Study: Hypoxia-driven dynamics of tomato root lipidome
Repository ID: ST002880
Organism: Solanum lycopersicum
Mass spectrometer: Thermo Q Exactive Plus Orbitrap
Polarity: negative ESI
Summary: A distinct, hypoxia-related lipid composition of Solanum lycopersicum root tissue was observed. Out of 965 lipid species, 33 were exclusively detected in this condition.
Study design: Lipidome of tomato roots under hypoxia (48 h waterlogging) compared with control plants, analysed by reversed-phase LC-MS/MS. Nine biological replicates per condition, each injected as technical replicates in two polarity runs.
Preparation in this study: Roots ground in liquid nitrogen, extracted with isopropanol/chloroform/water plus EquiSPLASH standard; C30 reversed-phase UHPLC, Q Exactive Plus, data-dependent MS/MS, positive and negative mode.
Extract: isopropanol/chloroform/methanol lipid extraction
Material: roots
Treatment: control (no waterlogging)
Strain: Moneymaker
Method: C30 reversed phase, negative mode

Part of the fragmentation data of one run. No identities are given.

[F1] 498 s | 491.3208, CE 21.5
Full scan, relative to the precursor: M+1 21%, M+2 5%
Product m/z  Relative
69.0846  12
96.9585  1
163.0325  6
315.8118  1
491.3197  100

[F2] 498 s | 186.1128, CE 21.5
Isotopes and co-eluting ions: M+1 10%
Product m/z  Relative
125.0958  61
142.0943  4
142.8967  11
158.8920  19
186.1126  100

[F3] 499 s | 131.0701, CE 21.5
Product m/z  Relative
52.9877  4
59.0123  5
85.0644  12
87.0435  30
98.9376  6
99.9243  42
113.0236  5
113.9249  100
131.0699  21

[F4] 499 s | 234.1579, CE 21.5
Product m/z  Relative
125.8497  5
193.9096  5
209.1312  5
234.1578  100

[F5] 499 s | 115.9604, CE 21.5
Product m/z  Relative
70.3751  17
99.9243  100

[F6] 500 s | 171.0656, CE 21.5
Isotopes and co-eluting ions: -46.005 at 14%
Product m/z  Relative
83.0030  8
90.0403  7
109.0644  12
115.9191  8
127.0751  100
127.1118  13
171.0656  49

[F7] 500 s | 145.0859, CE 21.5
Product m/z  Relative
83.0487  3
99.9245  7
100.9322  73
101.0594  3
101.9322  8
115.9193  100
116.9193  12
116.9270  5

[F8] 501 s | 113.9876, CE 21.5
Product m/z  Relative
68.9942  100
69.9976  84
97.9300  38
113.9874  18

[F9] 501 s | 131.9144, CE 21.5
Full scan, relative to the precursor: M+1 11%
Product m/z  Relative
99.9243  9
100.9322  5
115.9193  100

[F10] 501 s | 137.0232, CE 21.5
Product m/z  Relative
93.0331  98
104.9808  9
108.0204  13
122.9313  8
137.0232  100

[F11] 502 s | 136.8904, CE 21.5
Product m/z  Relative
61.0759  2
71.0043  12
87.9153  2
93.0331  24
136.8905  100

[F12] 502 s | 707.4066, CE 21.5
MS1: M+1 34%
Product m/z  Relative
68.9941  5
112.9842  41
115.9190  4
158.9746  10
163.0322  2
222.9884  2
607.9075  2
707.4045  100

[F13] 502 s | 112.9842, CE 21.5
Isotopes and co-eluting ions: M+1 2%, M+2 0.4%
Product m/z  Relative
68.9942  100
112.9842  10

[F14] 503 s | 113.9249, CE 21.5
Product m/z  Relative
68.9942  37
69.9976  31
97.9298  10
113.9249  100

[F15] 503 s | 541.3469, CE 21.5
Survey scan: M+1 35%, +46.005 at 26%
Product m/z  Relative
50.0622  2
71.0368  8
147.0552  5
163.0326  34
164.0369  2
167.1117  2
191.8878  2
225.1876  2
260.9975  2
479.3545  2
513.3517  15
541.3468  100

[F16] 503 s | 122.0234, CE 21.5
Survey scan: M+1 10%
Product m/z  Relative
94.0284  40
95.0121  8
122.0233  100

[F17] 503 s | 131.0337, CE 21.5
Product m/z  Relative
67.0549  5
85.0645  16
87.0439  31
98.9373  5
99.9243  33
113.9249  100
131.0336  15

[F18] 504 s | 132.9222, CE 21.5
Product m/z  Relative
100.9322  9
115.9194  100
116.9195  5
132.9222  19

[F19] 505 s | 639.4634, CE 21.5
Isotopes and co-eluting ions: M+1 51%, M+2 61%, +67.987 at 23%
Product m/z  Relative
60.0058  45
163.0321  100
241.9910  48
300.9610  53

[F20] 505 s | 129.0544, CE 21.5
Product m/z  Relative
57.0000  24
70.9164  100
70.9203  41
84.9834  20
85.0278  52
99.9240  60
100.0986  19
129.0543  27

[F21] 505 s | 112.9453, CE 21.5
Product m/z  Relative
68.9942  100

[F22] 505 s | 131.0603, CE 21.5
Product m/z  Relative
85.0644  9
87.0437  14
98.9378  5
99.9244  23
113.9249  58
131.0603  100

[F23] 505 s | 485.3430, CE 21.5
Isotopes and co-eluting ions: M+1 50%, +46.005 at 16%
Product m/z  Relative
53.9257  2
53.9280  5
115.9193  2
158.9742  4
247.1173  2
255.2344  2
425.2526  1
485.3427  100

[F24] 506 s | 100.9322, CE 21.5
Product m/z  Relative
99.9243  31
100.8978  1
100.9246  29
100.9321  100
100.9636  1

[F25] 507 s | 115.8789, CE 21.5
Product m/z  Relative
70.4479  10
99.9243  100
115.8799  5

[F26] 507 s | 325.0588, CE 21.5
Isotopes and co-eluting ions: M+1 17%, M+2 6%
Product m/z  Relative
149.9871  1
162.0246  29
163.0325  15
191.9977  1
212.0943  1
224.1741  1
231.9844  1
325.0587  100

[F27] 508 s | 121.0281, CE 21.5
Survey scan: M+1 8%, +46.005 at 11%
Product m/z  Relative
71.3898  2
94.0282  7
97.2647  5
97.2702  3
98.7378  2
121.0281  100

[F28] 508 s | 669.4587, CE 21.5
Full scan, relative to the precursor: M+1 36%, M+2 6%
Product m/z  Relative
64.0046  1
69.0433  10
69.0475  14
71.0245  1
112.9841  2
125.0959  6
158.9742  1
163.0320  2
180.9095  1
187.0965  11
243.1240  5
255.0070  1
255.2328  4
261.1343  2
413.2213  2
431.2278  9
499.3652  19
596.4577  1
669.4586  100

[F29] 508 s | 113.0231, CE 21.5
Product m/z  Relative
68.9942  100

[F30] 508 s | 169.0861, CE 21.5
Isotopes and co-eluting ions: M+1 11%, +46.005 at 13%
Product m/z  Relative
54.9306  4
70.0513  5
70.0554  37
71.0487  10
87.1178  4
97.0641  6
125.0595  7
125.0958  100
126.0989  5
169.0858  43

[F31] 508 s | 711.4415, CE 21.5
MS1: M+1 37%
Product m/z  Relative
60.9122  4
71.0631  3
79.0509  4
115.9195  4
119.9933  4
158.9738  4
163.0327  24
201.7702  3
279.2321  5
352.7397  4
357.1643  16
375.1752  11
431.2007  13
449.2144  5
679.7217  4
711.4420  100

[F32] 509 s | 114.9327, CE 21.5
Product m/z  Relative
68.9942  18
97.9299  11
99.9243  84
114.9327  100

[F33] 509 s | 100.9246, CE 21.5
Product m/z  Relative
83.9291  2
100.9246  100

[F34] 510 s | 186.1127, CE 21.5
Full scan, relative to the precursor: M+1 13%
Product m/z  Relative
53.0024  3
59.0121  3
69.0978  52
69.1020  10
115.9191  3
125.0958  63
142.0941  3
142.8970  12
158.8919  20
186.1128  100

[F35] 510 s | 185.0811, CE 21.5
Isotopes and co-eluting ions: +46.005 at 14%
Product m/z  Relative
123.0804  14
125.0959  24
140.8988  85
141.0909  99
156.8937  100
185.0809  72

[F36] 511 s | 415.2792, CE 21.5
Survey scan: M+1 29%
Product m/z  Relative
58.0686  2
147.0549  3
163.0326  26
253.9955  3
340.2568  3
341.0328  3
387.2828  16
415.2786  100

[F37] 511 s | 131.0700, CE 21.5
Product m/z  Relative
85.0642  11
87.0435  23
99.9243  42
113.9249  100
131.0700  22

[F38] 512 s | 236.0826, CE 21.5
Product m/z  Relative
91.9300  31
103.9186  42
136.8782  16
151.8282  14
174.0092  19
176.0245  66
178.0404  100
190.9288  16
236.0831  28

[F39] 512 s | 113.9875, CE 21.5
Product m/z  Relative
68.9943  100
69.9976  98
97.9297  31
113.9879  17

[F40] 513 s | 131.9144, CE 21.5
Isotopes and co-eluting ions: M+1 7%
Product m/z  Relative
99.9243  8
100.9323  6
115.9193  100
